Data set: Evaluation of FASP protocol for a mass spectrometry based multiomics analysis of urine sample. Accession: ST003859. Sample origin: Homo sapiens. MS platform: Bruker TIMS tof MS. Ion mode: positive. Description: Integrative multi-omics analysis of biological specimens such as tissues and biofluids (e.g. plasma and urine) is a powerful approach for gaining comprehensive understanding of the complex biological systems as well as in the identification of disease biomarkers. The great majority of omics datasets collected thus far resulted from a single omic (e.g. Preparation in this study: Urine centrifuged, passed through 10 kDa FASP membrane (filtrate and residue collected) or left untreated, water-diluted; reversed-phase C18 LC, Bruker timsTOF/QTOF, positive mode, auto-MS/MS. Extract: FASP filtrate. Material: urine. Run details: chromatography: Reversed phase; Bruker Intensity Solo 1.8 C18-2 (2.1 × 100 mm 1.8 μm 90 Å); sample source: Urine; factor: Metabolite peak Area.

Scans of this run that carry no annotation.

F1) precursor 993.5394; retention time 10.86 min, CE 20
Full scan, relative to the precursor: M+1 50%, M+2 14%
61.0387	361
62.0429	45
159.0293	62
199.0163	32
255.2067	78
256.2107	29
273.2181	331
275.2545	46
291.2272	50
292.2390	52
306.0751	42
353.2598	34
428.1508	62
431.2364	70
432.2389	73
449.2488	62
511.2544	26
524.1758	31
527.1910	30
527.2452	33
527.2892	999
527.3391	30
528.2898	242
529.2933	137
530.3214	32
542.3111	36
551.2151	36
701.1969	45

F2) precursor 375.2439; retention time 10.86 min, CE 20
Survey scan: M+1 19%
68.9779	177
86.8825	28
175.1448	87
187.1089	193
202.9195	34
231.0770	53
243.1334	28
265.1110	115
267.9959	28
286.7086	28
290.0447	78
311.2933	100
332.1302	143
341.7773	28
347.0743	28
366.2837	28
375.2462	999

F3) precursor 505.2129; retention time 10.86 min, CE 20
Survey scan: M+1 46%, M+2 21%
40.9602	25
44.0496	30
61.0389	29
71.0501	20
114.0635	23
125.0595	23
127.0738	22
154.0562	29
165.1243	20
209.1139	999
210.1181	126
218.1488	24
219.1245	22
232.9541	28
240.0500	22
251.1246	617
252.1269	71
253.1282	23
269.1348	120
283.2538	22
317.1217	32
332.2173	41
391.1344	27
409.1425	39
415.1349	24
487.2505	29
505.2161	47

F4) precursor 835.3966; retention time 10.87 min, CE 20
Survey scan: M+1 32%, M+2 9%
86.0934	64
184.0698	67
193.1166	91
199.0213	103
200.0176	48
217.0263	56
286.1263	47
287.1297	36
293.1364	62
311.1469	54
313.2097	42
355.2561	53
366.9063	35
368.1447	43
369.1460	999
369.3429	46
370.1197	62
370.1490	83
387.1200	46
391.2254	40
473.7490	43
481.1221	37
489.2430	68
489.2628	30
653.5579	26
654.5981	34
659.3551	43
776.5921	44

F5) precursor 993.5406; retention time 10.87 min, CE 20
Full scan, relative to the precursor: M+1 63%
61.0378	111
141.0194	65
159.0297	42
161.1304	98
177.0379	47
204.0815	55
237.0678	67
255.2059	103
273.2179	449
274.2231	171
291.2303	74
317.2084	45
339.2858	38
351.2615	77
355.1815	45
431.2357	228
449.2505	39
493.1938	47
508.1744	38
511.2652	39
525.1721	41
526.1713	45
527.2358	44
527.2909	999
528.2877	357
529.1635	42
529.2914	59
760.3102	42

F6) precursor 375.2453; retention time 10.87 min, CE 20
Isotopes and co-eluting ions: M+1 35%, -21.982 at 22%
46.0628	69
57.0317	329
105.0680	150
146.0577	306
147.0773	167
153.0573	300
161.8208	52
165.8766	52
189.1156	52
203.1392	225
205.0792	185
216.1845	81
219.1740	260
240.2303	260
274.2821	58
315.0819	243
375.2435	999

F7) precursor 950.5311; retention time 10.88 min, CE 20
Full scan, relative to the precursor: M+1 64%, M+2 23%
141.0157	362
146.1034	80
159.0268	163
173.1362	147
177.0382	94
189.1630	76
255.2060	422
256.2108	221
273.2184	999
273.2630	76
274.2231	290
289.2104	109
291.1190	90
291.2314	309
292.2285	123
311.1583	137
361.1484	64
364.2528	139
409.1435	84
431.2380	503
449.2489	245
450.2536	64
467.2574	96
484.2840	975
484.3913	82
485.2869	374
489.2382	181
574.2381	84

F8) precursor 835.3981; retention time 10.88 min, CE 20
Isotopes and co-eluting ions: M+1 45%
184.0723	54
193.1171	160
199.0178	309
270.1102	54
303.1344	57
305.1894	71
313.0987	63
368.1346	29
369.1465	999
369.1745	45
370.1528	160
371.2271	20
390.1874	60
426.1785	36
450.2468	45
470.2779	32
489.2336	58
574.1730	42
627.7171	50
776.5758	54
777.9990	36

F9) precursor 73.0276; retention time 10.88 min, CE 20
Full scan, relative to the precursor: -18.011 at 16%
51.6371	999
61.7167	999

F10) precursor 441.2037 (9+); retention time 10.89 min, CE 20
41.0421	383
43.0546	303
45.0320	999
56.0477	262
61.0432	207
71.0843	232
98.9840	166
133.0871	202
143.1034	177
148.1127	298
165.0882	434
247.1629	373
247.2019	288
265.1741	202
266.1720	182
268.0995	172
268.2664	172
271.1675	177
291.2309	313
311.2162	227
315.1800	424
317.1842	111
330.1711	136
344.2578	141
354.1020	146
430.7984	187
443.1679	156
443.2083	146

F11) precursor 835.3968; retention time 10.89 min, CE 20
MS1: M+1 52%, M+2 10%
176.9688	92
184.0729	105
186.9131	30
193.1178	115
199.0181	243
201.0227	112
239.2310	131
251.1231	131
325.2043	43
369.1451	999
369.2079	174
370.1500	260
371.1691	69
385.1458	82
413.1684	102
431.2224	243
445.2161	79
467.1493	187
489.1292	89
489.2400	246
490.2379	62
504.7222	135
509.2312	85
609.1856	102
625.7455	95
650.5742	95
652.5955	155
833.5684	85

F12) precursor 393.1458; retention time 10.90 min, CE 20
55.0178	680
57.0688	999
83.2156	130
86.8606	130
101.3591	130
102.9301	130
104.5758	130
143.1320	130
149.2778	130
159.1154	724
170.1031	825
182.0120	130
198.1054	811
216.1631	391
226.1106	130
230.1193	478
238.0699	767
252.2357	130
279.0296	478
325.3362	130
333.2363	130
335.2153	449
338.2441	348
341.3880	130
345.2788	130
345.6060	130
385.6092	130

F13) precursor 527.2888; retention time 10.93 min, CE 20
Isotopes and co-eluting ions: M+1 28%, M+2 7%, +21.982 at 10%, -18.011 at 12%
45.0330	73
55.0530	31
61.0391	999
135.1111	53
141.0163	54
142.9346	44
143.1035	30
145.0984	89
147.1134	30
148.1185	36
161.1288	70
173.1297	45
175.1362	34
177.0361	37
189.1608	42
199.1478	41
255.2063	402
273.2163	235
274.2212	41
291.2293	82
333.2473	33
335.2148	38
335.2530	31
351.2597	45
431.2350	58
438.2427	40
483.1674	33
527.2897	45

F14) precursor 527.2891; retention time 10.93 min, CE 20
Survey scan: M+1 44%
43.0539	46
44.0232	40
45.0332	36
55.0169	35
61.0391	999
113.0238	36
121.0977	47
125.9332	34
141.0164	60
147.1148	65
159.1158	47
161.1280	38
173.1306	36
187.1459	64
199.0175	29
255.2073	192
256.2113	78
273.2161	421
274.2178	40
275.2224	33
291.2262	63
292.2321	44
352.1766	34
427.1433	38
431.2346	86
439.8428	33
450.2440	32
489.2384	47

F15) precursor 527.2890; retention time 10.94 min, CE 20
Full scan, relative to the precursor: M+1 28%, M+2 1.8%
61.0390	999
61.0599	31
62.0582	43
107.0836	25
123.0035	34
123.1144	22
141.0151	79
145.0990	35
161.1308	24
173.1287	20
177.0404	24
209.1181	23
215.1782	35
254.1789	28
255.2070	231
256.2122	98
273.2177	258
274.2221	100
291.2320	66
293.1713	22
299.1929	22
300.2346	22
365.2384	26
395.2206	21
431.2386	62

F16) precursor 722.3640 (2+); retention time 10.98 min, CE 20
49.5909	89
54.7083	89
151.0460	218
157.0085	514
184.0701	346
199.0190	682
199.1462	356
204.1842	178
207.1375	475
215.1699	148
216.5209	168
255.2105	277
313.2121	583
381.1071	188
391.2033	346
431.2428	485
434.1228	178
442.0807	188
452.2498	267
489.2378	999
490.2377	317
490.2558	406
490.5825	99
491.2358	139
604.5945	228
635.6961	396
679.9336	139
680.2546	228

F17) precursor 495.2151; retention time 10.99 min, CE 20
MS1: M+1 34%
104.0396	749
106.9839	558
135.1135	646
165.1607	602
165.9174	514
173.1311	808
177.1597	617
185.1299	543
188.1463	558
204.9601	720
215.1783	500
227.0598	676
240.1790	735
240.9621	602
255.2221	558
256.2118	999
299.1493	691
300.2417	661
318.1701	632
321.1627	602
325.1063	632
339.2863	514
350.1472	500
361.1822	896
421.1639	485
480.2942	705
481.1593	543
495.2138	646

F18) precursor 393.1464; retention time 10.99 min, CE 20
46.0643	999
57.1275	143
98.9819	384
107.2968	99
139.0879	406
145.5225	99
152.7388	99
154.0645	571
155.8665	99
169.4585	99
184.0747	736
199.0222	505
201.0510	121
207.1641	99
209.6645	99
215.0581	516
217.1169	373
244.2129	99
266.1385	274
291.1653	417
393.1481	307

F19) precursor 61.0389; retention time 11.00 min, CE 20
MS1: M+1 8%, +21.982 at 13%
51.8440	999
54.5317	999
57.1459	999
57.5339	999

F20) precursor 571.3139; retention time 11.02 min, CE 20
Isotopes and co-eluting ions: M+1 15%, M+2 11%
43.0555	366
61.0389	540
119.0848	190
120.9616	422
126.9675	227
151.1092	288
161.1276	237
173.1286	340
175.1442	345
189.1204	124
199.1444	221
255.2032	134
273.2161	165
282.2234	201
290.9979	211
299.2320	999
300.2387	587
314.2200	201
317.2421	510
317.2587	216
335.2567	165
336.2559	252
343.2235	190
360.1976	165
396.0771	134
410.0369	160
422.1380	149
511.2188	134

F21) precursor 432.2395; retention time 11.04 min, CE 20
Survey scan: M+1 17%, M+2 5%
70.9151	29
81.0671	149
117.0713	174
119.1038	117
120.0820	79
121.1002	152
125.0251	120
133.0973	225
134.1024	120
147.1155	301
159.1115	98
159.1274	127
160.1198	101
161.1310	270
162.1346	276
173.1279	82
174.1338	38
192.9168	108
232.1757	133
239.1625	108
255.2085	999
255.2455	117
256.2104	384
256.2627	63
337.1817	155
342.0420	108
378.1971	155
432.2415	162

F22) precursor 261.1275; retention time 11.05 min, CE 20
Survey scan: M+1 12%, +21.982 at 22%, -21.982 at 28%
43.0536	258
55.0561	437
70.9389	70
117.1207	70
119.0849	304
121.0034	70
130.9114	70
148.0360	70
171.9766	195
173.9896	70
177.1240	320
190.8097	70
225.1256	289
243.1264	312
261.1280	999

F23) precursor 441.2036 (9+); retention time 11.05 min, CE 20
43.0542	999
43.2612	60
45.0328	529
67.0594	324
71.0848	370
74.0039	218
121.0616	549
144.0554	291
149.0935	251
158.1355	265
165.1166	291
177.1072	212
184.0714	503
209.1146	258
211.1278	132
217.0289	324
241.1222	245
247.1665	278
247.2050	146
266.2209	278
267.1931	351
271.1516	179
291.2225	73
296.0505	139
315.1729	357
404.1207	146
413.3045	152
443.2182	337

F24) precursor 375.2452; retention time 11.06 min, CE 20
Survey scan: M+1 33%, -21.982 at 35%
79.0928	22
121.9145	22
143.0719	22
157.0995	104
216.0032	25
217.2744	22
240.2257	35
289.1782	22
295.0906	119
309.1898	22
315.1463	62
318.3030	30
333.2337	87
348.3170	22
363.2519	22
364.0732	22
371.9607	22
375.2451	999

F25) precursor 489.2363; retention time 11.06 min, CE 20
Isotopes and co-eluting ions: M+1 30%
61.0381	871
63.0487	128
94.9215	128
121.9596	128
130.9761	685
133.0983	685
145.0624	514
167.1097	128
179.1435	528
199.0265	842
199.1440	828
220.9997	728
258.0527	542
295.1821	357
311.2076	799
313.0950	999
313.2047	542
314.1115	528
314.1811	357
314.2092	471
324.1411	285
328.1484	614
342.1982	557
355.1400	657
375.2413	542
377.2259	728
472.3326	257
489.2370	642

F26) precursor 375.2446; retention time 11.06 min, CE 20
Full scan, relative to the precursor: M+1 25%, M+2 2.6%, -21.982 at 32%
45.0575	12
46.0270	12
57.0688	85
119.0864	78
122.0568	12
141.1248	76
147.0779	82
164.8943	12
186.1115	24
201.0565	12
209.1140	48
211.1107	77
222.0634	69
243.8201	12
245.1123	54
245.1767	12
247.0734	71
273.9985	12
285.1781	52
301.1487	37
303.1936	30
319.9832	68
336.0079	12
343.3598	12
356.1931	60
375.2451	999

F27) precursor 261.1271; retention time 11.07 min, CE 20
42.4627	136
42.8240	136
45.1251	136
47.7380	136
51.1953	151
59.1353	136
65.0841	136
93.6257	999
107.0072	136
128.9494	318
128.9800	439
133.1004	666
141.3176	136
147.5430	136
149.5237	136
170.1071	772
180.6194	136
188.8089	136
189.0076	136
200.9498	560
227.1417	666

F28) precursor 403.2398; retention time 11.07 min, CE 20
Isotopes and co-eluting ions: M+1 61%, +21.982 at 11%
61.9738	58
70.0627	58
91.0418	58
110.9304	211
121.9457	58
155.8626	58
184.0701	275
185.8103	58
197.1274	218
210.0635	250
214.1535	64
220.9784	58
222.1335	192
270.7328	70
271.2029	160
280.9679	58
281.8379	58
288.0457	327
304.8715	58
313.9114	58
376.6649	58
383.0025	58
403.2408	999

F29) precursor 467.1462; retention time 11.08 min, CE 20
57.0318	333
61.0385	211
136.0463	211
178.0480	186
181.0468	157
217.0286	264
225.2206	201
238.0484	152
251.1232	220
284.6768	333
289.0387	166
291.1166	162
291.1521	147
293.1715	93
294.1776	54
315.1745	186
335.6450	44
350.3710	186
373.1992	122
408.2788	118
441.3203	132
450.3467	152
467.1459	999

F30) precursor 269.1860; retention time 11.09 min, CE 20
43.0897	187
57.6484	187
68.0565	978
71.0168	687
72.5578	187
80.5194	187
93.0682	895
108.0813	999
112.4965	187
116.1295	187
128.0321	187
131.9890	187
138.1243	687
146.1033	187
149.1318	812
154.0313	187
157.1052	187
161.1319	958
178.0726	666
203.1393	999
234.1790	187
253.1879	895

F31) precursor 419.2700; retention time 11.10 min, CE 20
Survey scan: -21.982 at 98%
52.0717	105
55.9628	105
58.0726	418
67.0530	651
69.0688	755
137.0583	453
143.0638	430
155.0065	674
155.0943	105
181.0991	720
189.1226	685
220.8802	105
226.9144	349
227.7585	105
230.1109	441
237.0620	465
237.9900	360
245.1441	337
247.0698	395
284.6895	105
341.4054	105
348.9009	105
353.0261	105
381.7918	569
382.2127	534
390.4452	105
405.7733	105
419.2698	999

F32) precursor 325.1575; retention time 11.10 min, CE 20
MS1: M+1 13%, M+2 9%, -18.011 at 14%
45.0434	233
52.0717	150
95.8548	150
101.9343	150
116.0888	150
125.0932	999
131.0791	483
137.1286	616
160.0366	599
160.0882	549
192.9782	150
211.0914	533
243.1352	333
249.0881	583
249.2889	150
273.8112	150
279.8730	150
290.1252	150
294.7697	150
304.3064	150
321.1002	333

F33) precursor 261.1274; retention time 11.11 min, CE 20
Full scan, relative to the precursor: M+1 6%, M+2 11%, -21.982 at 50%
55.0531	321
93.0677	792
114.9569	700
115.0516	425
128.0609	344
128.9336	103
132.1733	103
144.9868	425
145.1020	425
149.0951	459
187.0722	253
198.9538	103
199.8949	103
203.1754	459
215.0351	528
261.1302	999

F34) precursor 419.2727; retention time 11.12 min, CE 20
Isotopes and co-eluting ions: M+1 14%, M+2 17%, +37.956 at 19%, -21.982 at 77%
41.9155	37
53.0837	37
55.0530	253
55.9340	87
61.0372	187
65.0361	236
73.8920	37
132.0992	37
155.0083	137
163.1105	120
198.1237	120
223.2039	162
236.2182	37
253.2752	37
254.0535	137
270.9423	37
281.0735	153
289.0981	37
295.0504	37
311.2875	133
321.1428	174
340.6682	37
359.1767	153
359.2936	41
365.3218	37
368.1149	37
382.9287	37
419.2716	999

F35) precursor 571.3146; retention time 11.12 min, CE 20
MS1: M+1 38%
61.0392	832
145.0978	310
161.1652	124
176.1479	304
190.1290	199
211.1445	360
255.2071	254
257.2234	577
271.2377	410
277.0854	155
281.2213	534
282.2264	267
299.2348	999
300.2303	304
317.2432	832
318.2446	279
319.2502	161
335.2572	453
373.9648	192
395.2420	118
397.1762	143
445.2356	180
463.1555	168
475.2648	99
488.2881	223
493.2740	136
524.1036	136
537.3575	124

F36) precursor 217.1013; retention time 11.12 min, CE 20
52.4922	117
53.0376	726
58.2227	117
59.6901	117
60.7463	117
66.0079	558
71.8313	117
74.3222	117
78.7549	117
82.8489	117
83.8361	117
87.7608	117
99.7970	117
108.1581	117
114.9827	623
127.0527	532
133.0618	999
160.9385	454
178.2614	117
184.5377	117
196.5888	117

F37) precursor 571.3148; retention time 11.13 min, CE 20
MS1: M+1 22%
61.0381	531
103.0370	304
145.0985	198
149.1281	222
151.0383	188
161.1293	208
171.1134	265
175.1425	193
184.1169	285
185.1278	246
191.0293	227
216.1759	227
243.2851	179
257.2220	174
257.2631	169
281.2209	319
282.2314	299
299.2327	999
299.2497	256
301.2413	169
314.2677	203
317.2461	323
318.2400	275
335.2554	357
430.5276	294
436.1292	164
525.0902	319
540.0958	381

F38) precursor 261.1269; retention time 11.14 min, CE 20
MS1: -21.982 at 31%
56.9407	618
58.9251	164
85.9795	164
97.8859	164
98.9947	164
107.0072	164
115.0042	164
127.0519	599
130.1464	164
170.0954	527
184.9885	164
261.1270	999

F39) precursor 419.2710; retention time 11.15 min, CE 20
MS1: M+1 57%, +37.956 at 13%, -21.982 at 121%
42.0325	268
65.0638	32
71.0726	153
113.0586	118
114.0425	139
118.8382	32
119.0846	161
121.0969	300
136.0449	157
137.0583	185
150.1393	32
200.0264	103
203.0853	150
225.1948	71
236.8080	32
242.1149	43
279.1159	107
327.1584	75
334.2642	32
337.0300	39
345.1094	32
381.2328	32
384.1749	75
406.8441	161
419.2687	999

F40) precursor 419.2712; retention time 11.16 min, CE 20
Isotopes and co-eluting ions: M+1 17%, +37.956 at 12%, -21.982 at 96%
57.0305	252
74.9332	38
86.0989	147
145.0997	155
149.9970	193
161.1321	206
184.0687	109
193.0393	38
207.1731	235
217.0154	147
218.0159	176
248.0323	71
249.0843	63
295.9149	38
312.2956	38
321.1034	160
325.3135	38
327.2730	285
341.1472	180
351.2329	38
357.1956	97
401.1734	92
419.2758	999

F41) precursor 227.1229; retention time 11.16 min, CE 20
40.1826	602
44.1652	123
44.9711	123
52.0263	123
53.1043	123
53.7476	123
55.0529	123
57.0321	506
67.7431	123
69.0688	671
70.1580	178
70.1666	123
73.2960	123
80.0239	999
81.0265	123
81.0827	547
82.2093	123
97.7818	123
109.0986	766
115.0512	479
119.9682	123
122.5540	123
153.7974	123
164.5292	123
201.9847	123
212.4640	123

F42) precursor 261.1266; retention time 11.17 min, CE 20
40.9343	115
47.5297	115
56.9652	756
57.0676	423
62.3319	115
64.0007	115
70.8675	115
94.3955	115
98.5479	115
125.9333	487
133.0621	474
133.0892	115
147.8525	115
160.1497	115
183.0373	448
208.5690	115
222.8401	704
229.8196	115
233.2755	115
234.2223	115
261.1248	999

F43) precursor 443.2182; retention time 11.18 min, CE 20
41.0389	467
71.0845	688
73.0259	545
74.0308	506
121.0636	818
124.0436	246
131.1192	234
172.1147	363
200.0257	623
210.1171	519
217.0848	402
249.1649	376
267.1900	999
267.2225	454
268.1903	519
273.1894	571
303.1144	480
325.0526	169
326.0468	246
338.1896	311
413.3073	402
413.8034	467
443.2151	480

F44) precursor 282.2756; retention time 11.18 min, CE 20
40.9616	289
44.9226	59
45.0321	999
47.0024	59
71.0478	217
79.0538	342
130.0317	59
134.0921	388
143.1208	79
147.1124	177
171.0763	177
182.8059	59
199.1467	184
222.8515	59
228.9789	250
229.1192	243
232.0816	59

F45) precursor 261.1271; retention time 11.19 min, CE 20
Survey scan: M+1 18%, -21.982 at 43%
94.9215	48
136.0759	198
147.0779	299
163.0588	48
174.8407	48
175.9355	48
217.1262	48
234.8795	48
261.1273	999

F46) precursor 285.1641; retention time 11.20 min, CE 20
41.0387	542
42.0416	489
45.0324	786
55.0531	680
69.0362	308
69.0688	999
71.0473	957
81.0692	712
105.0678	414
107.0477	351
107.0851	553
115.0543	436
119.0835	361
131.0841	436
134.0882	542
141.1311	414
151.1105	701
159.1156	234
161.1281	234
173.0913	383
177.1513	680
178.9807	903
195.1726	213
203.1768	372
215.9701	574
254.1860	340
268.1584	351

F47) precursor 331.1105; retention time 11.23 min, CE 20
52.7909	132
53.7707	132
54.8781	132
69.0680	999
75.1702	132
89.0570	940
121.0976	147
147.9823	573
159.1092	999
180.0647	353
180.9749	632
185.0915	558
246.5717	279
250.1439	529
251.0260	603
284.1773	617
285.1534	397
319.8602	441

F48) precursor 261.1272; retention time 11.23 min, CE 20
41.1054	108
43.0177	686
56.0566	445
61.0385	530
65.6993	108
72.3117	108
82.3033	108
83.0133	999
88.4808	108
120.3300	108
124.0742	662
132.4517	108
148.6831	108
149.4622	108
156.1450	349
174.0909	385
176.2484	108
180.9745	108
187.0716	337
188.1028	470
196.1155	505
261.1290	915

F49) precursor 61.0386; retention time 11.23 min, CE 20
42.8898	999

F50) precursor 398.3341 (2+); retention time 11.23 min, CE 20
41.0380	352
43.0535	382
45.0328	999
46.0651	243
53.0369	339
57.0701	556
57.9936	148
61.0376	261
71.0850	678
85.1091	161
124.0722	135
133.1000	156
147.1177	191
147.9842	174
167.0695	135
177.1656	165
180.1340	126
183.0975	248
184.0700	430
190.9595	152
222.1790	178
257.9745	130
262.2505	156
272.1544	330
287.1216	165
292.1660	204
318.1636	139
380.3041	209

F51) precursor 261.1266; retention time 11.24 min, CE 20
54.3983	54
61.7772	54
67.3530	54
77.9341	54
80.0560	349
82.4974	54
86.0946	319
89.9383	283
116.3599	54
138.2848	54
146.9366	54
147.1135	223
207.1457	241
208.5894	54
215.8497	54
261.1279	999
